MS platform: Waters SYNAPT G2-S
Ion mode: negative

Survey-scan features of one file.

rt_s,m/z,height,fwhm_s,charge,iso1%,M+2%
42,187.108,7.0e2,6,-,-,-
43,322.045,2.7e3,4,-,-,-
43,163.061,9.3e2,7,-,-,-
43,204.033,9.3e2,5,-,-,-
43,337.078,4.2e2,7,-,-,-
43,151.984,4.1e2,9,-,-,-
44,442.985,4.1e3,8,-,-,-
44,695.192,2.4e3,6,-,-,-
44,188.057,1.1e3,7,-,-,-
44,1019.297,9.0e2,5,-,-,-
46,187.072,2.9e3,5,-,-,-
46,130.022,2.7e3,9,-,-,-
46,191.368,1.0e3,5,-,-,-
46,191.395,1.0e3,5,-,-,-
46,191.431,7.9e2,6,-,-,-
46,252.054,6.9e2,7,-,-,-
46,191.309,6.8e2,5,-,-,-
46,145.062,5.2e2,4,-,-,-
46,191.460,5.0e2,7,-,-,-
47,1181.347,4.1e3,4,1,52,-
47,435.959,3.2e3,5,-,-,-
47,310.970,9.9e2,4,-,-,-
47,111.218,8.5e2,6,-,-,-
47,191.316,7.9e2,5,-,-,-
47,191.405,7.8e2,6,-,-,-
47,407.034,7.8e2,6,-,-,-
47,111.228,6.7e2,6,-,-,-
47,191.298,5.9e2,7,-,-,-
47,111.267,5.1e2,5,-,-,-
47,191.333,4.8e2,6,-,-,-
47,339.033,4.7e2,10,-,-,-
47,473.914,4.6e2,5,-,-,-
47,111.261,2.6e2,8,-,-,-
48,208.028,1.0e3,9,-,-,-
48,235.042,8.8e2,8,-,-,-
48,152.986,7.8e2,5,-,-,-
48,391.032,7.2e2,8,-,-,-
48,245.029,6.9e2,6,-,-,-
48,1087.288,5.4e2,4,-,-,-
48,111.183,4.6e2,8,-,-,-
49,428.044,2.8e3,5,-,-,-
49,103.040,2.0e3,5,-,-,-
49,273.029,1.8e3,7,-,-,-
49,601.132,1.0e3,4,-,-,-
49,505.047,1.0e3,4,-,-,-
49,348.925,3.6e2,7,-,-,-
49,311.039,3.4e2,12,-,-,-
50,127.039,2.0e3,7,-,-,-
50,327.072,1.9e3,9,-,-,-
50,271.057,1.2e3,3,-,-,-
50,251.076,1.0e3,4,-,-,-
50,317.050,8.0e2,3,-,-,-
50,111.045,5.8e2,7,-,-,-
50,219.051,2.6e2,6,-,-,-
50,260.970,2.4e2,9,-,-,-
51,156.030,1.9e3,3,-,-,-
51,174.040,1.3e3,9,-,-,-
51,195.051,1.3e3,6,-,-,-
51,290.088,1.3e3,7,-,-,-
51,112.040,1.3e3,8,-,-,-
51,200.056,1.1e3,4,-,-,-
51,333.095,9.9e2,4,-,-,-
51,140.035,9.8e2,7,-,-,-
51,341.108,7.4e2,5,-,-,-
51,110.024,6.6e2,4,-,-,-
51,161.045,6.4e2,6,-,-,-
51,278.088,6.0e2,5,-,-,-
52,245.078,4.2e3,5,-,-,-
52,130.051,2.4e3,5,-,-,-
52,145.025,1.9e3,4,-,-,-
52,173.056,1.7e3,5,-,-,-
52,690.212,1.3e3,4,-,-,-
52,531.207,4.9e2,8,-,-,-
52,223.044,2.6e2,7,-,-,-
53,369.104,4.5e3,3,-,-,-
53,111.020,4.1e3,4,-,-,-
53,473.047,3.8e3,3,-,-,-
53,175.025,3.4e3,6,-,-,-
53,388.038,3.2e3,8,-,-,-
53,389.109,2.8e3,3,-,-,-
53,113.024,2.7e3,4,-,-,-
53,408.060,2.3e3,6,1,18,-
53,189.981,2.2e3,3,-,-,-
53,131.035,2.2e3,5,-,-,-
53,329.088,2.1e3,4,-,-,-
53,313.114,1.3e3,6,-,-,-
53,236.023,1.0e3,8,-,-,-
53,216.052,1.0e3,5,-,-,-
53,206.013,9.9e2,4,-,-,-
53,247.002,9.3e2,9,-,-,-
53,300.072,9.0e2,4,-,-,-
53,256.093,7.6e2,5,-,-,-
53,497.117,7.0e2,3,-,-,-
53,217.083,6.4e2,3,-,-,-
53,182.997,6.1e2,7,-,-,-
53,132.066,4.3e2,6,-,-,-
53,266.034,3.5e2,11,-,-,-
53,316.068,3.4e2,9,-,-,-
54,287.041,4.1e3,5,-,-,-
54,145.014,2.9e3,5,-,-,-
